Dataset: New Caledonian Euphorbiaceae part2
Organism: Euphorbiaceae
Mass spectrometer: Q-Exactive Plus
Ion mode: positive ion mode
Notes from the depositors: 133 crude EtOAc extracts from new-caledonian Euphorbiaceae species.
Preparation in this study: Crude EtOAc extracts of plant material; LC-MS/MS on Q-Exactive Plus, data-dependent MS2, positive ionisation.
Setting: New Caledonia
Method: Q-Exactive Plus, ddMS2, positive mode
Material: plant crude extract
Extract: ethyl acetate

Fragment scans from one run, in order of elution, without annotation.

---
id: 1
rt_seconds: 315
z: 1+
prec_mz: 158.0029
m_z: [55.9351, 74.9381, 76.9335, 78.9975, 92.9485, 97.0080, 102.0917, 106.9922, 115.9643, 117.9597, 125.0026, 128.9508, 133.9747, 135.9454, 135.9699]
y: [92, 130, 79, 177, 43, 312, 47, 951, 365, 235, 999, 120, 63, 59, 41]

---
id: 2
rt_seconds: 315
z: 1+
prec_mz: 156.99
m_z: [74.9381, 78.9975, 92.9485, 97.0080, 106.9922, 115.9643, 125.0026, 133.9747]
y: [299, 107, 88, 193, 562, 999, 614, 168]

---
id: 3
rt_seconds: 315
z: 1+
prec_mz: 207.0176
m_z: [115.9643, 133.9746, 184.9690]
y: [999, 212, 196]

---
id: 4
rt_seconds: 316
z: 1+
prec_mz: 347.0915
m_z: [55.9351, 81.0704, 105.0705, 246.0680, 274.0628, 275.0707, 276.0782, 286.0636, 301.1740, 303.0648, 304.0721, 305.0773, 318.0522, 319.1851, 331.0598, 332.0675, 333.0704, 335.1785, 337.1953, 338.1989, 347.0913]
y: [6, 6, 7, 8, 10, 8, 6, 8, 19, 152, 93, 11, 7, 15, 11, 57, 6, 7, 105, 7, 999]

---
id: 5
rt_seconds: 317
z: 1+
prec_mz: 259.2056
m_z: [55.0549, 67.0550, 69.0705, 79.0548, 81.0704, 83.0860, 91.0547, 93.0704, 95.0860, 105.0702, 107.0859, 109.1014, 117.0701, 119.0858, 121.1013, 129.0699, 131.0857, 133.1013, 135.1168, 143.0856, 145.1012, 147.1168, 157.1011, 159.1168, 160.1202, 161.1326, 171.1168, 173.1325, 174.1366, 175.1481, 185.1325, 187.1486, 199.1481, 213.1642, 241.1949, 259.2054]
y: [118, 106, 124, 75, 163, 102, 146, 138, 122, 488, 94, 62, 383, 393, 83, 182, 400, 546, 47, 281, 360, 497, 219, 999, 86, 220, 298, 621, 46, 65, 451, 62, 302, 45, 187, 399]

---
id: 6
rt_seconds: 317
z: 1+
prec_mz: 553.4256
m_z: [55.0550, 67.0549, 69.0705, 79.0548, 81.0704, 83.0861, 93.0703, 95.0860, 97.1016, 105.0703, 107.0860, 109.1014, 117.0701, 119.0857, 121.1014, 129.0699, 131.0855, 133.1012, 135.1169, 143.0856, 145.1012, 147.1168, 157.1012, 159.1168, 161.1330, 169.1012, 171.1168, 173.1326, 183.1166, 185.1324, 187.1484, 197.1326, 199.1481, 213.1637, 341.2473, 553.4255]
y: [294, 545, 397, 230, 775, 339, 459, 999, 225, 375, 434, 535, 183, 512, 390, 171, 408, 449, 214, 281, 593, 295, 469, 479, 170, 223, 505, 371, 247, 524, 245, 270, 322, 294, 178, 350]

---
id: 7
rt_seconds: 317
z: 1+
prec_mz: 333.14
m_z: [56.9655, 131.0004, 140.9847, 143.0002, 155.0003, 157.0158, 163.0050, 167.0002, 169.0160, 170.9950, 174.9901, 177.0210, 179.0361, 181.0158, 182.9949, 183.0316, 185.0108, 189.0057, 191.0366, 193.0155, 195.0313, 197.0110, 199.0266, 201.0053, 203.0210, 203.0372, 205.0522, 207.0315, 209.0114, 211.0270, 215.0205, 223.0266, 237.0414, 241.1107, 315.1632, 316.1659]
y: [86, 315, 240, 215, 178, 185, 92, 199, 236, 275, 690, 267, 105, 196, 120, 115, 432, 800, 162, 86, 113, 134, 262, 172, 237, 92, 164, 82, 138, 121, 181, 117, 111, 79, 999, 120]

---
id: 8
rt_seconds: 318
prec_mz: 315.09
m_z: [56.9656, 110.9759, 135.0441, 151.0754, 153.0549, 167.0340, 241.1116, 272.0679, 291.1277, 300.0632, 313.1455, 315.0863]
y: [28, 10, 5, 10, 12, 13, 17, 14, 9, 49, 8, 999]

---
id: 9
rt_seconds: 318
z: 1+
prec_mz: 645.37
m_z: [131.0007, 157.0159, 169.0154, 170.9951, 174.9902, 177.0206, 179.0366, 185.0108, 189.0058, 191.0367, 197.0106, 199.0265, 201.0054, 203.0214, 205.0525, 207.0672, 209.0111, 209.0474, 211.0264, 213.0418, 215.0212, 219.0677, 223.0265, 225.0419, 229.0370, 231.0682, 233.0845, 237.0411, 239.0569, 249.0426, 251.0575, 263.0580, 277.0726, 331.1350, 332.1385, 333.1367]
y: [121, 117, 154, 195, 603, 186, 142, 496, 999, 227, 155, 464, 213, 418, 199, 119, 179, 115, 235, 120, 269, 110, 191, 220, 106, 125, 154, 205, 107, 139, 134, 189, 180, 174, 147, 600]

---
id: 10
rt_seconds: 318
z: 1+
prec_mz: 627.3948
m_z: [315.1631, 316.1667, 333.1738, 334.1772, 351.1844]
y: [883, 98, 999, 97, 167]

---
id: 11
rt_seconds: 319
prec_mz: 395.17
m_z: [98.0968, 182.1538, 299.1861, 311.1170, 312.1207, 317.1966]
y: [999, 172, 44, 508, 46, 52]

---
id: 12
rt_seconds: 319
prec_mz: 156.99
m_z: [74.9381, 78.9976, 92.9486, 97.0080, 106.9923, 115.9643, 125.0027, 133.9747]
y: [289, 90, 95, 155, 500, 999, 524, 168]

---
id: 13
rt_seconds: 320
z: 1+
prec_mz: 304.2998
m_z: [58.0659, 64.0017, 91.0547, 92.0580, 212.2372, 213.2407, 304.2997]
y: [369, 120, 999, 43, 564, 45, 684]

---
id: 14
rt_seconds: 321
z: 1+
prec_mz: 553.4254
m_z: [55.0550, 67.0549, 69.0706, 79.0547, 81.0704, 83.0861, 93.0704, 95.0860, 97.1017, 105.0703, 107.0859, 109.1015, 117.0702, 119.0858, 121.1015, 131.0856, 133.1014, 135.1169, 143.0856, 145.1013, 147.1172, 157.1013, 159.1169, 161.1326, 169.1012, 171.1168, 173.1327, 183.1170, 185.1324, 187.1482, 197.1325, 199.1483, 213.1640, 227.1792, 341.2475, 553.4267]
y: [362, 607, 454, 224, 799, 344, 519, 999, 265, 427, 545, 523, 233, 566, 408, 442, 498, 346, 296, 602, 334, 490, 598, 276, 302, 635, 471, 379, 546, 304, 309, 485, 312, 262, 222, 377]

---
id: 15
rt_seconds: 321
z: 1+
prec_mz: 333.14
m_z: [116.9849, 131.0002, 140.9846, 143.0002, 155.0003, 157.0160, 163.0053, 165.0204, 167.0002, 169.0160, 170.9952, 174.9901, 177.0208, 179.0366, 181.0157, 182.9954, 183.0316, 185.0109, 186.9899, 189.0057, 191.0368, 193.0161, 195.0319, 197.0107, 199.0264, 201.0053, 203.0211, 203.0372, 205.0522, 207.0313, 209.0109, 211.0266, 215.0212, 223.0267, 315.1631, 316.1664]
y: [98, 347, 239, 211, 215, 198, 91, 99, 201, 303, 213, 700, 280, 115, 187, 107, 203, 550, 95, 999, 188, 90, 134, 157, 292, 194, 271, 107, 129, 94, 192, 108, 174, 159, 920, 120]

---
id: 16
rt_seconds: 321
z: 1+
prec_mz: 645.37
m_z: [95.0860, 169.0155, 170.9952, 174.9900, 177.0207, 179.0364, 182.9953, 185.0106, 189.0058, 191.0364, 195.0319, 197.0103, 199.0264, 201.0057, 203.0209, 205.0524, 209.0107, 211.0261, 213.0419, 215.0211, 219.0681, 223.0266, 225.0420, 229.0363, 233.0834, 235.0262, 237.0416, 239.0564, 249.0429, 251.0574, 263.0569, 265.0731, 277.0738, 331.1278, 332.1390, 333.1361]
y: [139, 152, 178, 653, 226, 145, 150, 526, 999, 289, 151, 140, 546, 195, 493, 220, 169, 195, 134, 268, 138, 185, 150, 167, 182, 155, 223, 159, 230, 139, 248, 147, 260, 230, 149, 613]

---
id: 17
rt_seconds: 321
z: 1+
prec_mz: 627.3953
m_z: [315.1631, 316.1666, 333.1738, 334.1770, 351.1844]
y: [899, 81, 999, 77, 161]

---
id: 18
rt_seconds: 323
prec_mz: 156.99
m_z: [74.9381, 78.9976, 92.9485, 97.0080, 106.9923, 115.9643, 125.0027, 133.9747]
y: [302, 96, 102, 173, 518, 999, 551, 156]

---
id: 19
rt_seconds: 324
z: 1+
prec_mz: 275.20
m_z: [55.0549, 64.9583, 67.0548, 69.0705, 79.0547, 81.0704, 83.0861, 91.0546, 93.0703, 95.0859, 97.0651, 97.1015, 105.0701, 107.0491, 107.0858, 109.0650, 109.1015, 117.0702, 119.0857, 121.1011, 131.0856, 133.1012, 135.1166, 145.1011, 147.1167, 149.0959, 157.1006, 159.1167, 161.1323, 163.1113, 171.1164, 173.1325, 183.1159, 256.2130, 257.1899, 275.2001]
y: [172, 101, 218, 206, 131, 345, 144, 515, 226, 246, 57, 83, 685, 70, 264, 80, 109, 121, 669, 123, 282, 999, 85, 330, 555, 64, 68, 199, 153, 67, 77, 105, 65, 62, 142, 768]

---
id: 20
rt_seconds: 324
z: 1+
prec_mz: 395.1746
m_z: [98.0967, 182.1537, 311.1167, 312.1188]
y: [999, 142, 522, 47]

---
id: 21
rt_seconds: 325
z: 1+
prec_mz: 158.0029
m_z: [55.9351, 74.9380, 76.9334, 78.9975, 92.9484, 97.0079, 102.0916, 106.9921, 115.9642, 117.9596, 125.0025, 128.9507, 133.9745, 135.9452]
y: [85, 142, 86, 174, 50, 301, 67, 940, 409, 249, 999, 119, 72, 51]

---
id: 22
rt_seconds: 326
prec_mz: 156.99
m_z: [74.9380, 78.9975, 92.9484, 97.0079, 106.9921, 115.9642, 125.0025, 133.9745]
y: [299, 90, 95, 151, 500, 999, 509, 170]

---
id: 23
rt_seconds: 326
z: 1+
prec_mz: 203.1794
m_z: [67.0548, 69.0703, 81.0702, 84.9601, 91.0545, 93.0702, 95.0858, 102.9701, 105.0700, 107.0857, 108.0891, 109.1013, 116.9517, 119.0857, 121.1012, 123.1170, 133.1010, 143.0854, 145.1010, 147.1166, 148.1201, 161.1324, 162.9736, 175.1478, 180.9833, 203.1792]
y: [90, 66, 223, 457, 67, 156, 794, 41, 254, 821, 47, 415, 61, 215, 190, 77, 221, 45, 46, 707, 41, 218, 85, 100, 91, 999]

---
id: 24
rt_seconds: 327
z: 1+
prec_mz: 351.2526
m_z: [55.0548, 57.0341, 67.0548, 69.0704, 71.0860, 79.0546, 81.0703, 83.0495, 83.0858, 91.0545, 93.0702, 95.0491, 95.0858, 97.0650, 99.0807, 105.0702, 107.0494, 107.0857, 109.0649, 109.1015, 111.0807, 119.0855, 121.1010, 133.1009, 135.1167, 145.1010, 147.1167, 149.1328, 151.1117, 153.1273, 161.1322, 163.1115, 176.9854, 179.1428, 191.0013, 351.2546]
y: [112, 164, 439, 200, 999, 355, 493, 102, 110, 217, 652, 84, 394, 91, 484, 189, 111, 337, 43, 215, 43, 263, 293, 228, 344, 51, 126, 87, 307, 40, 232, 151, 46, 579, 40, 88]

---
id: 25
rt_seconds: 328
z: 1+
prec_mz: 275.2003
m_z: [55.0550, 57.0342, 67.0549, 69.0704, 79.0547, 81.0703, 83.0861, 85.0653, 91.0546, 93.0702, 95.0859, 105.0701, 107.0858, 109.0650, 109.1014, 117.0700, 119.0857, 121.1011, 131.0855, 133.1012, 134.1044, 135.1169, 145.1011, 147.1167, 149.0961, 157.1010, 159.1168, 161.1325, 173.1322, 183.1174, 185.1319, 201.1636, 203.1434, 219.1740, 257.1895, 275.2002]
y: [191, 271, 247, 204, 228, 382, 152, 59, 538, 285, 326, 741, 272, 78, 117, 135, 808, 205, 285, 999, 64, 109, 332, 674, 103, 69, 252, 206, 120, 59, 103, 71, 116, 615, 115, 845]

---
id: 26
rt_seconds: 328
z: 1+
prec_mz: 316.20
m_z: [60.0451, 65.0894, 95.0858, 121.1015, 187.1117, 188.1146, 199.1119, 213.1287, 227.1426, 293.1413, 295.6807]
y: [129, 197, 43, 44, 999, 214, 75, 58, 46, 142, 44]

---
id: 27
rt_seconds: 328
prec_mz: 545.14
m_z: [133.1012, 414.0727, 415.0799, 427.0811, 428.0883, 429.0980, 430.1024, 441.0982, 442.1007, 444.0831, 445.0916, 446.0941, 453.0936, 455.0782, 456.0826, 457.0850, 459.1071, 460.1113, 470.0988, 471.1071, 472.0774, 472.1068, 487.1023, 488.1063, 502.1255, 545.1469]
y: [40, 101, 63, 266, 90, 234, 46, 125, 41, 146, 318, 51, 59, 79, 255, 42, 999, 199, 198, 436, 48, 45, 562, 87, 77, 62]

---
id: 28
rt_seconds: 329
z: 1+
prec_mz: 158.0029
m_z: [55.9351, 74.9381, 76.9335, 78.9975, 92.9484, 97.0080, 102.0917, 106.9922, 115.9643, 117.9597, 125.0026, 128.9508, 133.9747, 135.9454, 135.9700]
y: [87, 181, 95, 185, 52, 309, 59, 963, 472, 313, 999, 105, 83, 47, 59]

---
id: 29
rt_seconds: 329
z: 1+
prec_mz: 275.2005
m_z: [55.0549, 57.0342, 67.0548, 69.0705, 79.0547, 81.0703, 83.0861, 91.0546, 93.0702, 95.0858, 97.1014, 105.0701, 106.0733, 107.0857, 109.0649, 109.1014, 117.0701, 119.0856, 120.0892, 121.1012, 131.0854, 133.1011, 134.1042, 135.1167, 145.1009, 147.1168, 148.1195, 149.0965, 149.1322, 157.1010, 159.1168, 161.1325, 173.1326, 219.1740, 220.1774, 275.2003]
y: [250, 215, 433, 348, 531, 653, 153, 570, 905, 496, 112, 852, 125, 659, 139, 241, 151, 800, 108, 507, 295, 999, 156, 534, 296, 608, 103, 91, 195, 106, 226, 174, 119, 433, 158, 509]

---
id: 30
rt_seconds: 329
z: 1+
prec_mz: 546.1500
m_z: [65.9036, 177.0542, 414.0724, 415.0786, 427.0807, 428.0844, 429.0993, 430.1017, 441.1015, 442.1008, 444.0822, 445.0908, 446.0928, 453.0948, 455.0751, 456.0822, 457.0892, 459.1074, 460.1109, 461.1142, 470.0986, 471.1062, 472.1065, 473.0777, 487.1020, 488.1054, 502.1251, 503.1297, 546.1514]
y: [45, 40, 137, 107, 321, 209, 275, 124, 148, 131, 112, 386, 143, 82, 102, 252, 152, 999, 660, 98, 238, 531, 229, 40, 553, 353, 41, 91, 43]
